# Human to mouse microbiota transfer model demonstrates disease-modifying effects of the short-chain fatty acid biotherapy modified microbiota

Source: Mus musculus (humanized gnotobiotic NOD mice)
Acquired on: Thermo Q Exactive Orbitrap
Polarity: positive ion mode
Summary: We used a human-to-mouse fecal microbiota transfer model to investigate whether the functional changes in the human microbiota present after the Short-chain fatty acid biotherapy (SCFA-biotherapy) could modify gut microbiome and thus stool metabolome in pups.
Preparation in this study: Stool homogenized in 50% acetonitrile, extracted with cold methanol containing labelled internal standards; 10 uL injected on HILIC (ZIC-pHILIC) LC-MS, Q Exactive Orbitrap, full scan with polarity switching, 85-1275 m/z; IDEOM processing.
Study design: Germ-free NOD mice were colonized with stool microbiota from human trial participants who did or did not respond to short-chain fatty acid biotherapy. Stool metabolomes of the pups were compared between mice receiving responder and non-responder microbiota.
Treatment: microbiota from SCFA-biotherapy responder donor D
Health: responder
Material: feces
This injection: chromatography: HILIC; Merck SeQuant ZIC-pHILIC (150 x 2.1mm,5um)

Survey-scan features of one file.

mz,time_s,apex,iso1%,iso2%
368.134,368,1.4e6,-,-
450.176,368,1.3e6,-,-
204.124,368,1.3e6,-,-
335.125,368,1.2e6,-,-
281.114,368,1.1e6,-,-
239.103,368,1.1e6,-,-
226.108,368,4.1e6,-,-
171.113,368,3.4e6,-,-
269.113,368,3.0e6,-,-
306.149,368,2.2e6,-,-
198.113,368,2.1e6,-,-
284.112,368,2.1e6,-,-
340.139,368,1.8e6,-,-
314.123,368,1.8e6,-,-
250.108,368,1.8e6,-,-
229.119,368,1.7e6,-,-
264.123,368,1.7e6,-,-
288.143,368,1.7e6,-,-
194.082,368,1.5e6,-,-
201.076,368,1.5e6,-,-
614.286,368,1.4e6,-,-
293.150,368,1.3e6,-,-
273.145,368,1.3e6,-,-
246.134,368,1.3e6,-,-
347.125,368,1.1e6,-,-
373.234,368,1.1e6,-,-
289.111,369,5.3e6,-,-
267.134,369,2.5e6,-,-
282.133,369,2.4e6,-,-
210.077,369,2.2e6,-,-
170.082,369,2.0e6,-,-
278.102,369,1.8e6,-,-
116.071,369,1.8e6,-,-
325.092,369,1.5e6,-,-
232.118,369,1.5e6,-,-
408.166,369,1.3e6,-,-
183.113,369,1.2e6,-,-
332.113,369,1.2e6,-,-
124.076,369,1.2e6,-,-
243.087,370,3.8e6,-,-
286.141,370,2.9e6,-,-
296.113,370,2.9e6,-,-
292.118,370,2.4e6,-,-
282.097,370,2.0e6,-,-
262.108,370,1.9e6,-,-
140.071,370,1.6e6,-,-
189.070,370,1.5e6,-,-
235.061,370,1.5e6,-,-
152.071,370,1.4e6,-,-
260.161,370,1.2e6,-,-
317.114,370,1.1e6,-,-
222.077,371,2.3e6,-,-
265.119,371,1.7e6,-,-
211.108,371,1.7e6,-,-
183.066,371,1.1e6,-,-
186.077,372,4.6e6,-,-
224.092,372,2.6e6,-,-
172.097,372,2.1e6,-,-
228.087,372,1.8e6,-,-
198.077,372,1.7e6,-,-
354.154,372,1.6e6,-,-
234.077,372,1.5e6,-,-
141.114,372,1.5e6,-,-
276.087,372,1.4e6,-,-
256.130,372,1.2e6,-,-
287.125,372,1.0e6,-,-
168.123,373,1.6e6,-,-
338.173,373,1.2e6,-,-
283.142,374,3.6e6,-,-
225.124,374,3.2e6,-,-
182.082,374,2.3e6,-,-
218.093,374,1.9e6,-,-
252.123,374,1.6e6,-,-
244.118,375,2.7e6,-,-
242.103,375,2.4e6,-,-
255.133,375,2.1e6,-,-
190.108,375,1.6e6,-,-
192.139,375,1.3e6,-,-
217.064,375,1.2e6,-,-
255.108,376,1.6e6,-,-
370.149,377,1.3e6,-,-
225.076,378,2.2e6,-,-
563.138,378,1.9e6,-,-
328.139,378,1.1e6,-,-
254.103,378,3.5e6,-,-
151.097,378,2.5e6,-,-
110.060,378,1.2e6,-,-
200.092,379,3.8e6,-,-
118.086,379,3.4e6,-,-
156.066,379,2.0e6,-,-
216.087,380,1.2e6,-,-
213.075,381,1.2e6,-,-
326.160,383,1.9e6,-,-
174.077,384,1.5e6,-,-
286.128,385,1.3e6,-,-
309.038,386,2.2e6,-,-
217.119,386,1.0e6,-,-
334.089,387,2.2e6,-,-
214.119,388,1.0e6,-,-
294.097,388,4.4e6,17,-
266.125,389,1.3e6,-,-
168.114,389,1.2e6,-,-
180.066,390,1.3e6,-,-
255.038,392,1.4e6,-,-
255.109,392,1.3e6,-,-
199.145,393,1.8e6,-,-
169.098,393,1.4e6,-,-
158.082,395,3.8e6,-,-
255.044,398,1.2e6,-,-
130.159,398,1.2e6,-,-
134.081,399,2.1e6,-,-
277.048,399,1.6e6,-,-
285.157,402,1.5e6,-,-
255.094,402,1.4e6,-,-
410.327,413,2.0e6,-,-
295.080,418,1.3e6,-,-
124.059,419,2.6e6,-,-
538.282,426,1.1e6,32,-
124.040,430,1.5e6,-,-
274.101,430,1.0e6,-,-
400.245,434,1.1e6,-,-
276.196,437,1.9e6,-,-
452.322,441,1.7e6,-,-
144.982,446,3.1e6,-,-
431.278,446,2.4e6,26,-
195.123,446,1.1e6,-,-
231.171,447,2.6e6,-,-
310.275,447,2.2e6,31,-
273.066,447,1.2e6,-,-
146.981,448,1.5e6,-,-
943.526,449,1.7e6,-,-
240.069,449,1.0e6,-,-
362.254,450,4.3e6,15,-
373.275,450,1.8e6,-,-
391.285,450,1.7e6,31,-
291.196,450,1.3e6,-,-
424.307,450,1.2e6,-,-
817.583,450,1.2e6,-,-
327.217,450,1.1e6,-,-
568.341,451,2.6e6,-,-
549.324,451,2.1e6,-,-
309.207,451,1.5e6,-,-
355.264,451,1.2e6,-,-
293.212,451,1.0e6,-,-
329.151,451,1.0e6,-,-
397.197,452,1.6e6,-,-
276.181,452,1.4e6,-,-
239.139,452,4.4e6,-,-
524.372,452,2.4e6,31,-
369.167,452,2.2e6,-,-
640.328,452,1.3e6,-,-
841.484,452,1.2e6,-,-
944.530,452,1.2e6,-,-
522.356,453,4.4e6,30,-
238.072,453,4.2e6,-,-
611.267,453,4.0e6,-,-
245.187,453,1.8e6,-,-
701.494,454,3.1e6,-,-
556.299,454,2.8e6,-,-
453.846,454,2.4e6,-,-
480.310,454,2.1e6,-,-
316.322,455,3.8e6,-,-
279.135,455,3.7e6,-,-
482.362,455,2.5e6,-,-
361.140,455,2.3e6,-,-
395.183,455,2.0e6,-,-
469.210,455,2.0e6,-,-
531.312,455,1.2e6,-,-
410.327,456,5.0e6,26,-
281.092,456,4.0e6,-,-
380.134,456,3.9e6,-,-
253.071,456,3.8e6,-,-
270.134,456,3.3e6,-,-
296.148,456,3.1e6,-,-
287.140,456,2.9e6,-,-
308.112,456,2.8e6,-,-
254.150,456,2.6e6,-,-
362.124,456,2.5e6,-,-
425.193,456,2.1e6,-,-
370.149,456,2.0e6,-,-
405.166,456,1.9e6,-,-
350.124,456,1.8e6,-,-
304.118,456,1.7e6,-,-
365.172,456,1.7e6,-,-
316.139,456,1.6e6,-,-
225.076,456,1.4e6,-,-
478.293,456,1.4e6,-,-
386.124,456,1.4e6,-,-
345.145,456,1.3e6,-,-
279.171,456,1.2e6,-,-
358.149,456,1.1e6,-,-
396.129,456,1.1e6,-,-
338.136,457,5.3e6,-,-
312.142,457,5.0e6,-,-
310.129,457,4.8e6,-,-
323.124,457,4.7e6,-,-
248.114,457,4.5e6,-,-
352.139,457,4.4e6,-,-
326.159,457,4.2e6,-,-
326.270,457,4.2e6,-,-
